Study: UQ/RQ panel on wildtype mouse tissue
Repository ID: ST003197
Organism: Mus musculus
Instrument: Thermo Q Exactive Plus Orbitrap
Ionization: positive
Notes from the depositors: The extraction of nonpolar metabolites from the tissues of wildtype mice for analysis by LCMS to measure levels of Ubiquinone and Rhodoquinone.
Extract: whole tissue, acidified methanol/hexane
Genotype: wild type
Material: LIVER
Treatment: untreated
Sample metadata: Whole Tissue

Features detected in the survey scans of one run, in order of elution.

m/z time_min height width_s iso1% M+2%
926.706 7.72 2.1e4 11 - -
857.653 7.72 2.1e4 6 - -
889.672 7.74 3.8e4 36 - -
813.614 7.74 2.4e4 44 49 -
788.620 7.74 2.1e4 51 - -
839.650 7.74 1.9e4 8 - -
768.550 7.74 1.8e4 9 - -
775.578 7.74 1.8e4 25 - -
879.649 7.75 3.5e4 27 - -
640.593 7.75 2.7e4 52 - -
621.434 7.75 2.5e4 17 - -
829.548 7.76 5.0e4 36 - -
834.596 7.76 2.9e4 41 - -
666.642 7.76 2.5e4 49 - -
752.511 7.76 1.9e4 25 - -
649.450 7.77 2.3e4 7 - -
844.514 7.77 1.8e4 10 - -
839.672 7.77 1.8e4 11 - -
673.494 7.79 2.2e4 7 - -
834.589 7.80 2.3e4 4 - -
880.627 7.80 1.9e4 8 - -
925.713 7.81 3.5e4 9 - -
899.732 7.81 3.0e4 4 - -
673.482 7.81 1.8e4 7 - -
810.595 7.82 3.2e4 8 - -
927.709 7.82 3.1e4 24 - -
899.748 7.82 3.0e4 5 - -
831.573 7.82 2.3e4 6 - -
773.575 7.82 1.8e4 8 - -
889.672 7.86 3.1e4 4 - -
839.644 7.87 2.4e4 4 - -
799.574 7.87 2.4e4 6 - -
841.694 7.87 2.2e4 14 72 -
837.595 7.87 2.0e4 11 - -
787.618 7.88 3.1e4 18 - -
880.651 7.88 1.7e4 12 - -
949.693 7.89 2.2e4 6 - -
672.529 7.89 2.0e4 11 - -
767.532 7.90 1.7e4 10 - -
881.644 7.94 6.0e4 14 - -
